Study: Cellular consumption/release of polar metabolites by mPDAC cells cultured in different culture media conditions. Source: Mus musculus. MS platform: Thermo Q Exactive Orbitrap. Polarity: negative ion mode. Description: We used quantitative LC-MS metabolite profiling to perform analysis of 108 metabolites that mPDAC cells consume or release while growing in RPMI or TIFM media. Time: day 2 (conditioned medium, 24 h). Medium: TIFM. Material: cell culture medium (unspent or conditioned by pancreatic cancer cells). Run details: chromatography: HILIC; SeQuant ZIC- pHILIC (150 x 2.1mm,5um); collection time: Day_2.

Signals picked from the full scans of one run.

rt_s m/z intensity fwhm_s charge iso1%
591 73.030 2.5e4 17 - -
591 90.031 2.4e4 9 - -
591 329.089 2.3e4 28 - -
591 320.557 2.1e4 30 - -
592 275.095 1.7e5 12 - -
592 683.181 1.4e5 13 - -
592 132.069 1.2e5 13 - -
592 273.082 8.7e4 9 - -
592 124.016 8.2e4 20 - -
592 77.040 7.4e4 5 - -
592 127.006 5.5e4 18 - -
592 172.062 4.8e4 9 - -
592 396.022 4.5e4 9 - -
592 188.106 4.5e4 11 - -
592 96.582 4.1e4 9 - -
592 152.084 4.0e4 15 - -
592 646.054 3.7e4 17 - -
592 278.099 3.4e4 16 - -
592 273.002 3.3e4 24 - -
592 384.522 3.2e4 37 - -
592 115.603 2.8e4 16 - -
592 436.951 2.5e4 22 - -
592 144.137 2.4e4 24 - -
592 312.354 2.4e4 31 - -
592 88.766 2.1e4 21 - -
593 115.004 1.2e5 11 - -
593 127.062 1.0e5 19 - -
593 145.057 9.3e4 11 - -
593 124.018 8.4e4 12 - -
593 124.000 6.6e4 12 - -
593 192.020 6.1e4 14 - -
593 682.175 4.8e4 12 - -
593 662.391 4.2e4 15 - -
593 114.057 4.0e4 48 - -
593 113.000 3.9e4 26 - -
593 74.843 2.4e4 24 - -
593 119.313 2.4e4 34 - -
593 99.418 2.3e4 13 - -
593 86.021 2.1e4 19 - -
594 125.008 2.2e5 18 - -
594 124.020 1.6e5 6 - -
594 502.059 1.3e5 15 - -
594 127.007 9.2e4 21 - -
594 624.073 8.2e4 13 - -
594 124.028 6.8e4 6 - -
594 749.090 6.1e4 11 - -
594 524.040 5.9e4 21 - -
594 135.032 5.8e4 22 - -
594 195.053 5.4e4 14 - -
594 649.057 5.1e4 17 - -
594 119.018 4.6e4 12 - -
594 880.112 4.2e4 9 - -
594 271.082 3.5e4 9 - -
594 128.998 3.4e4 26 - -
594 271.333 3.1e4 7 - -
594 115.972 3.1e4 17 - -
594 903.495 2.9e4 7 - -
594 211.733 2.7e4 37 - -
594 74.213 2.6e4 19 - -
594 179.925 2.5e4 18 - -
594 102.876 2.4e4 16 - -
594 89.206 2.4e4 15 - -
594 107.226 2.4e4 7 - -
594 75.478 2.1e4 18 - -
596 164.001 1.7e5 24 - -
596 138.971 7.7e4 72 - -
596 159.483 7.3e4 9 - -
596 877.108 5.2e4 9 - -
596 553.743 4.3e4 7 - -
596 865.191 4.2e4 19 - -
596 82.030 4.0e4 33 - -
596 159.542 3.9e4 14 - -
596 138.044 3.4e4 11 - -
596 501.050 3.0e4 13 - -
596 98.825 2.9e4 18 - -
596 85.209 2.9e4 13 - -
596 206.239 2.8e4 14 - -
596 162.539 2.7e4 51 - -
596 469.740 2.6e4 30 - -
596 82.637 2.6e4 14 - -
596 668.679 2.6e4 13 - -
596 127.026 2.6e4 8 - -
596 119.947 2.6e4 16 - -
596 98.798 2.3e4 9 - -
596 98.800 2.0e4 13 - -
597 505.062 7.6e4 11 - -
597 111.948 4.9e4 13 - -
597 104.004 3.0e4 24 - -
597 374.040 2.9e4 13 - -
597 586.766 2.8e4 31 - -
597 152.924 2.3e4 34 - -
597 360.121 2.2e4 9 - -
598 499.055 1.3e5 14 - -
598 125.005 1.2e5 14 - -
598 113.037 1.1e5 15 - -
598 129.016 9.1e4 17 - -
598 752.093 6.3e4 12 - -
598 100.041 5.7e4 19 - -
598 271.320 4.0e4 19 - -
598 187.063 2.9e4 28 - -
